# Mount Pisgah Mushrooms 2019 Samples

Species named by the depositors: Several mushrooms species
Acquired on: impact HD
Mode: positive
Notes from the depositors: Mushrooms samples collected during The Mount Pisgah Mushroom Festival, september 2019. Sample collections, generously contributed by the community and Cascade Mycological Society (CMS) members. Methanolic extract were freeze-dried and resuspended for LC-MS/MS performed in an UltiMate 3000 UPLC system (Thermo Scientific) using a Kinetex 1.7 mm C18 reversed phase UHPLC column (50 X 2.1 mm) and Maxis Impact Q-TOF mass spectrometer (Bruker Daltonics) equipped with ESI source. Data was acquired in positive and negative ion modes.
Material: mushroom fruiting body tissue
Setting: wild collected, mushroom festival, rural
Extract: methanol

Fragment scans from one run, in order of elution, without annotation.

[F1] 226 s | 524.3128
Product m/z|Relative %
127.0083|18
145.0207|12
209.0938|17
237.0902|10
255.1028|8
421.2457|97
422.2491|26
423.2468|7
480.3215|100
481.3247|31
482.3219|8

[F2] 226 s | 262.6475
Product m/z|Relative %
81.0402|6
93.0415|5
105.0443|4
109.0756|5
119.0597|8
123.0906|4
127.0083|100
128.0105|4
133.0772|6
143.0045|4
147.0951|4
152.9899|7
161.1125|5
171.0018|17
185.0795|11
186.0870|49
187.0894|4
209.0940|12
230.0803|29
249.1262|4
253.1238|4

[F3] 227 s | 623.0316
Product m/z|Relative %
269.9246|4
289.9293|5
331.9446|8
351.9524|6
373.9559|4
393.9630|18
413.9710|9
415.9662|11
455.9832|14
457.9789|4
475.9884|17
477.9864|30
478.9821|4
540.0042|78
541.0054|8
558.0153|25
623.0319|100

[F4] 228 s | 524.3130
Product m/z|Relative %
127.0077|22
145.0204|30
185.0787|21
186.0845|7
209.0931|6
277.2015|8
421.2457|50
422.2482|14
480.3210|100
481.3231|34
482.3210|8

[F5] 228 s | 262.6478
Product m/z|Relative %
81.0400|5
123.0928|4
127.0081|100
128.0114|6
129.0049|5
185.0789|10
186.0868|57
187.0892|6
214.1998|48
215.2044|5
230.0797|13

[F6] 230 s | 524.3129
Product m/z|Relative %
127.0082|16
145.0206|13
209.0927|13
237.0897|7
255.1017|7
421.2462|87
422.2491|24
423.2464|6
480.3214|100
481.3249|32
482.3224|9

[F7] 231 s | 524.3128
Product m/z|Relative %
127.0085|14
145.0206|10
209.0937|14
237.0903|8
255.1020|8
421.2459|95
422.2491|28
423.2462|7
480.3209|100
481.3249|31
482.3228|8

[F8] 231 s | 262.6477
Product m/z|Relative %
81.0407|5
95.0574|5
119.0607|4
123.0922|5
127.0083|100
128.0103|5
129.0042|4
133.0772|5
143.0044|6
147.0941|4
161.1112|4
171.0020|12
185.0794|11
186.0866|54
187.0903|4
209.0936|13
211.1095|5
230.0801|25
237.0900|5

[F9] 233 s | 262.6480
Product m/z|Relative %
79.0254|6
81.0401|6
93.0418|7
99.9927|5
105.0439|7
119.0584|6
123.0930|6
127.0078|100
128.0105|6
133.0765|5
143.0063|6
147.0945|8
171.0019|20
185.0786|14
186.0870|48
187.0880|7
209.0943|16
214.2005|4
230.0791|18
237.0902|5
253.1210|5

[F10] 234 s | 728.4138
Product m/z|Relative %
137.0005|1
184.0534|1
194.0624|8
195.0672|2
208.0800|2
264.1597|1
293.1965|6
294.2080|1
418.1859|2
429.2245|1
447.2345|2
504.2939|22
505.2970|7
518.3105|1
575.3735|2
592.3910|3
593.4000|2
693.3978|3
694.3972|1
711.4006|1
726.3969|4
728.4147|100

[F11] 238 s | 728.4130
Product m/z|Relative %
137.0008|6
194.0627|30
195.0646|5
208.0776|2
265.1451|2
283.1762|2
293.2005|7
303.1093|2
321.1233|2
417.1871|5
418.1912|4
419.1864|3
504.2894|9
505.2949|2
518.3113|3
592.3945|7
593.4020|2
644.0098|3
710.4080|6
711.3938|2
726.3911|6
728.4138|100

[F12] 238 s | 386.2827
Product m/z|Relative %
98.0694|6
131.0254|6
137.0001|7
154.1383|49
169.1597|6
176.9881|5
184.0609|6
214.1637|100
215.1666|17
216.1751|6
228.1441|6
244.1372|6
306.2316|6
334.2271|7
352.2489|7
356.2733|5
366.2498|5

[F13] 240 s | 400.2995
Product m/z|Relative %
86.0309|6
87.0178|4
98.0322|20
142.1364|4
191.0087|5
210.1707|17
226.1613|5
228.1801|100
229.1841|26
239.0716|4
258.1552|11
398.2343|5

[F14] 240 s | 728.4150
Product m/z|Relative %
193.0577|5
194.0631|24
195.0666|3
211.0909|2
223.0926|10
237.1095|4
265.1403|2
281.1632|3
282.1707|3
293.1984|3
417.1822|27
418.1901|13
419.1926|2
486.2801|2
504.2906|6
592.3936|3
692.4016|4
693.3929|4
710.3979|10
711.4150|3
726.4075|4
728.4138|100

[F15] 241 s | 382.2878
Product m/z|Relative %
109.0749|4
226.1630|5
254.1617|100
255.1637|17
382.2892|32

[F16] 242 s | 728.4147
Product m/z|Relative %
80.9194|4
136.9969|3
171.0992|4
175.0668|3
184.0554|7
194.0623|17
208.0757|4
223.0914|6
238.1189|4
282.1669|4
293.1945|4
417.1830|14
418.1852|7
419.1939|3
504.2921|6
536.7279|3
644.0068|4
708.3795|4
710.4157|6
711.3989|3
726.3951|6
728.4130|100

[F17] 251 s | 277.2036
Product m/z|Relative %
81.0405|4
88.0465|5
93.0412|7
106.0596|8
107.0614|6
257.2527|23
274.2631|11
275.2640|100

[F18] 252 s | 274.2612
Product m/z|Relative %
70.0338|2
88.0473|10
102.0644|4
106.0601|10
212.2221|1
230.2328|3
256.2495|20
257.2530|3
274.2609|100

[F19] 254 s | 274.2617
Product m/z|Relative %
70.0345|4
88.0479|7
91.0253|1
95.0561|1
102.0618|3
106.0601|14
107.0610|2
131.0638|1
133.0789|2
170.9465|2
230.2299|3
253.0964|1
256.2506|20
257.2493|4
274.2617|100

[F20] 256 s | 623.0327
Product m/z|Relative %
269.9254|4
289.9303|5
331.9442|8
351.9520|5
393.9645|18
413.9711|10
415.9656|11
455.9826|15
457.9790|6
475.9886|20
477.9846|31
540.0043|87
541.0048|11
558.0162|29
559.0186|4
623.0326|100

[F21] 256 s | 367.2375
Product m/z|Relative %
83.0580|5
95.0579|6
148.9902|6
196.0819|7
250.9581|5
261.0843|7
349.1819|17
350.1743|5
365.1529|7
365.2183|6
367.2377|100

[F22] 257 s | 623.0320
Product m/z|Relative %
287.9344|4
289.9285|5
290.9145|4
291.9302|5
331.9425|9
333.9403|4
351.9524|7
353.9440|5
393.9630|17
413.9701|12
415.9673|13
455.9832|17
457.9795|5
475.9897|20
477.9844|34
478.9851|4
540.0039|86
541.0047|9
558.0152|27
559.0156|5
623.0321|100

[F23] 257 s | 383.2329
Product m/z|Relative %
100.0498|5
119.9347|5
121.0389|7
127.0055|5
241.0617|6
247.0863|8
282.2746|5
315.1764|9
333.1942|11
334.1926|6
336.1703|5
351.1710|5
365.2196|60
366.2258|11
381.2158|11
383.2324|100

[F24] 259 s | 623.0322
Product m/z|Relative %
269.9245|5
289.9307|7
290.9161|4
329.9489|4
331.9439|8
351.9521|8
353.9469|4
393.9646|20
395.9604|4
413.9701|12
415.9660|13
455.9833|19
457.9770|6
475.9895|17
477.9853|35
478.9793|4
540.0046|95
541.0065|10
558.0157|27
623.0317|100

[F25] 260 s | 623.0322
Product m/z|Relative %
289.9313|6
331.9455|9
351.9505|7
393.9648|18
395.9648|4
413.9715|13
415.9666|12
455.9836|17
457.9766|5
475.9900|18
477.9849|31
540.0038|77
541.0079|10
558.0162|26
623.0311|100

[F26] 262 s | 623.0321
Product m/z|Relative %
331.9439|8
351.9530|6
393.9624|14
413.9678|10
415.9654|9
455.9828|14
457.9822|4
475.9901|18
477.9854|32
540.0045|80
541.0062|9
558.0151|26
623.0321|100

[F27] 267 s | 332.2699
Product m/z|Relative %
72.0140|21
81.0411|10
84.9999|10
95.0574|12
97.0749|8
100.0131|9
107.0586|9
135.0924|9
212.2199|45
240.2523|9
242.2329|8
250.2373|17
251.2227|36
254.2358|15
266.2356|20
267.2360|8
268.2500|100
269.2544|12
278.2339|20
296.2456|58
297.2491|11
314.2559|22

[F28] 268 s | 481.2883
Product m/z|Relative %
85.0032|4
140.0474|4
176.0493|4
186.0886|7
237.0903|4
281.1201|4
349.1534|5
351.1683|5
369.1841|6
466.2997|5
479.2752|11
481.2867|100

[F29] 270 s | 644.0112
Product m/z|Relative %
296.2496|4
314.2595|14
333.1933|100
334.1984|18
335.2110|28
367.1621|4
644.0142|9

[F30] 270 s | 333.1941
Product m/z|Relative %
77.0086|6
107.0604|5
123.0907|7
148.0944|4
212.2199|6
231.0667|4
268.2575|5
333.1920|100

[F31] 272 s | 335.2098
Product m/z|Relative %
190.1391|4
333.1585|5
333.1922|14
335.2082|100

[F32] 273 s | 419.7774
Product m/z|Relative %
83.0548|13
107.0578|14
111.0564|13
119.0608|43
120.0637|28
121.0669|11
125.0689|12
127.0077|100
128.0110|10
145.0210|29
149.1095|13
171.0026|18
186.0892|15
230.0806|15
249.1299|15
277.2046|19
315.7065|12
321.1542|10
342.7114|12
351.7191|16
392.7622|15
393.2598|17

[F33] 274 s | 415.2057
Product m/z|Relative %
91.0261|4
107.0594|10
119.0605|100
120.0642|11
127.0076|5
135.0568|12
137.0005|4

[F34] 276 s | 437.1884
Product m/z|Relative %
105.0432|20
121.0156|7
122.0701|6
124.0145|8
127.0093|8
157.0625|4
185.0809|10
229.0607|7
247.0710|7
255.0730|5
267.0824|7
269.0961|14
285.0873|14
287.1013|12
295.2131|4
303.1063|8
333.1657|6
335.2104|5
351.1734|12
352.1841|6
369.1877|22
437.1874|100

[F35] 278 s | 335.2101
Product m/z|Relative %
120.0524|3
135.0920|2
148.0515|4
150.1077|3
176.1238|18
219.0771|2
247.0738|2
333.1915|7
335.2102|100

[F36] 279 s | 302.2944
Product m/z|Relative %
70.0344|7
83.0547|6
88.0484|11
145.0782|6
284.2836|21
302.2938|100

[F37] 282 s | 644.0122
Product m/z|Relative %
122.0365|9
140.0492|11
152.0497|27
153.0518|7
188.0730|39
189.0786|8
206.0841|6
207.0874|8
220.0230|13
294.0637|6
337.2643|100
338.2682|88
339.2744|15
538.2982|10
539.2932|20
540.2933|4
556.3002|14
557.3024|54
558.3100|7
569.3142|5
587.3263|5
605.3395|7

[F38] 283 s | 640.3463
Product m/z|Relative %
122.0352|12
140.0472|8
152.0490|15
170.0607|5
188.0732|37
189.0760|5
206.0849|7
220.0209|9
294.0620|9
337.2646|100
338.2679|25
538.2896|14
539.2957|6
556.3022|35
557.3047|11
586.3135|6
604.3226|6

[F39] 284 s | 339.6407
Product m/z|Relative %
81.0368|5
86.0338|5
124.9958|5
135.0561|5
136.9109|8
154.9203|8
171.0825|5
172.9317|6
192.9404|5
228.9620|7
239.9810|5
246.9744|7
253.9951|11
257.9914|10
272.0066|6
277.9985|5
291.1812|5
293.1956|6
337.1015|9
337.2267|100
338.0163|5
338.1027|6

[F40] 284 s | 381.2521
Product m/z|Relative %
275.0984|5
337.1973|6
365.1536|5
381.2533|100

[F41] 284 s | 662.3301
Product m/z|Relative %
228.0690|33
246.0798|10
290.0254|10
293.1951|5
326.0520|11
337.2250|12
337.2655|17
339.2820|17
353.1891|8
371.2033|6
439.2151|15
457.2268|100
458.2354|23
459.2398|7
500.2700|15
542.2895|8
622.0256|7
626.3118|28
627.3055|15
628.3174|6
660.3346|9
662.3323|39

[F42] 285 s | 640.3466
Product m/z|Relative %
122.0357|9
140.0479|11
152.0477|5
170.0611|4
188.0736|29
206.0851|7
220.0204|9
294.0634|8
337.2642|100
338.2668|23
538.2922|15
539.2969|5
556.3013|37
557.3055|13
586.3115|5

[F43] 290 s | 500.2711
Product m/z|Relative %
120.9410|8
194.9841|13
337.2661|30
338.2689|4
377.2616|5
439.2162|14
440.2237|5
457.2282|100
458.2302|30
473.1972|8
500.2712|9

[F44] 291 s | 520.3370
Product m/z|Relative %
86.0679|4
104.0803|24
124.9755|6
184.0542|100
185.0571|7
502.3248|4
520.3363|15

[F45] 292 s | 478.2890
Product m/z|Relative %
81.0402|11
93.0422|7
95.0579|10
97.0347|5
98.9581|10
109.0739|8
123.0924|6
135.0935|13
137.1083|5
147.0948|5
149.1086|5
154.9893|7
173.0029|5
175.1278|8
185.0816|5
263.2216|5
306.2659|20
307.2711|6
337.2627|100
338.2642|35
424.2845|5
475.3024|6

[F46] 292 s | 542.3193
Product m/z|Relative %
104.0804|31
146.9597|21
337.2639|20
483.2437|100
484.2469|26
485.2505|4
542.3152|14

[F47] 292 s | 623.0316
Product m/z|Relative %
289.9307|7
331.9451|9
351.9534|6
353.9450|5
393.9633|14
413.9707|11
415.9657|8
455.9834|15
457.9797|5
475.9890|18
477.9861|28
540.0045|80
541.0077|9
558.0148|23
623.0314|100

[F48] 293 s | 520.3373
Product m/z|Relative %
104.0805|25
124.9753|7
184.0543|100
185.0594|5
502.3259|4
520.3368|13

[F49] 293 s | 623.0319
Product m/z|Relative %
331.9429|8
351.9497|8
353.9485|4
393.9622|16
413.9708|12
415.9658|9
455.9826|18
457.9774|4
475.9902|15
477.9861|30
540.0042|80
541.0066|12
558.0147|30
623.0314|100

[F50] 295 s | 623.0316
Product m/z|Relative %
287.9338|4
289.9305|5
331.9436|11
351.9514|8
353.9466|5
373.9568|4
393.9627|19
413.9723|11
415.9649|13
455.9828|16
457.9768|5
475.9902|19
477.9846|35
540.0045|93
541.0051|9
558.0145|25
623.0322|100

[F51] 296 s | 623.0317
Product m/z|Relative %
289.9322|6
290.9185|4
329.9481|4
331.9441|9
351.9506|6
353.9482|4
393.9629|18
413.9700|12
415.9672|9
455.9822|16
457.9771|5
475.9898|13
477.9861|31
540.0037|90
541.0043|9
558.0157|26
623.0322|100

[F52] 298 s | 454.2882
Product m/z|Relative %
154.9883|5
239.2189|4
282.2656|15
313.2630|100
314.2662|23
335.1802|9

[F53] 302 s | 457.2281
Product m/z|Relative %
69.0397|6
81.0401|7
95.0569|9
109.0762|8
120.9405|27
133.0778|13
175.1280|8
194.9835|14
225.1131|6
298.1665|7
317.1719|15
335.1807|20
337.2646|100
338.2677|24
341.1985|13
353.1919|10
396.2786|6
410.2661|7
412.2840|7
430.2913|38
431.2964|11
457.2303|32

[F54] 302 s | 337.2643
Product m/z|Relative %
81.0395|9
95.0570|5
107.0595|7
110.9492|4
128.9624|8
146.9741|4
185.0320|4
317.1682|43
318.1723|8
323.1833|4
335.1793|100
337.2635|7

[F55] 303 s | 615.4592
Product m/z|Relative %
301.2023|16
319.2138|100
320.2170|19

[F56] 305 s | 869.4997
Product m/z|Relative %
98.9575|6
137.1108|5
154.9888|46
173.0017|10
245.2109|20
246.2157|6
263.2227|60
264.2259|13
337.2645|100
338.2686|20
417.2334|13

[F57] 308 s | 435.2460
Product m/z|Relative %
79.0244|8
81.0413|15
93.0435|9
95.0576|29
98.9569|58
105.0433|7
107.0587|6
109.0745|21
121.0762|8
123.0934|14
133.0770|11
137.1084|6
147.0948|11
154.9890|63
161.1133|11
163.1276|7
173.0032|9
175.1291|10
245.2123|13
263.2228|27
337.2643|100
338.2659|16

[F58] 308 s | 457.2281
Product m/z|Relative %
95.0567|7
107.0616|5
111.0169|7
120.9389|7
155.0615|5
158.0632|6
173.0743|6
176.9742|9
194.9851|48
231.1214|6
263.2332|4
337.1985|9
337.2641|52
338.2673|32
339.1811|15
351.1734|7
353.1888|5
359.2475|5
377.2571|16
407.2944|5
439.2167|14
457.2298|100

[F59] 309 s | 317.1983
Product m/z|Relative %
96.0527|3
105.0113|3
110.9481|4
145.0353|3
147.0566|4
154.0071|4
154.9211|4
188.0965|3
317.1983|100

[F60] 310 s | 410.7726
Product m/z|Relative %
81.0406|11
95.0581|10
97.0743|12
109.0748|11
111.0533|10
118.0609|15
123.0943|12
127.0090|100
128.0118|10
133.0770|11
143.0049|15
145.0204|10
153.1055|15
165.1100|18
171.0026|17
186.0862|21
230.0808|10
277.2037|43
279.2197|10
313.2651|19
337.1986|15
391.2903|22

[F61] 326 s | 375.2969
Product m/z|Relative %
157.0796|25
159.0948|8
183.1000|8
193.0823|7
194.0912|7
195.0990|20
197.1152|14
207.0975|12
208.1068|15
209.1142|33
211.1297|19
221.1152|9
222.1261|8
223.1324|28
234.1248|10
235.1335|44
236.1378|18
237.1465|10
249.1486|60
250.1565|69
251.1634|42
375.2961|100

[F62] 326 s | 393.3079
Product m/z|Relative %
69.0383|13
157.0798|57
175.0910|18
193.0836|17
195.0990|38
197.1140|15
207.0995|24
208.1058|22
209.1157|38
211.1314|15
221.1159|25
222.1228|13
223.1315|31
234.1250|21
235.1333|63
236.1382|18
249.1487|100
250.1557|91
251.1656|61
252.1697|12
375.2971|70
376.3013|17

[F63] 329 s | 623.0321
Product m/z|Relative %
125.9678|5
289.9319|7
290.9178|4
291.9281|5
331.9440|12
351.9508|10
353.9454|6
393.9631|20
395.9612|4
413.9709|14
415.9679|14
455.9823|20
457.9790|5
475.9906|20
477.9860|36
478.9849|4
540.0031|93
541.0062|11
558.0165|29
623.0320|100
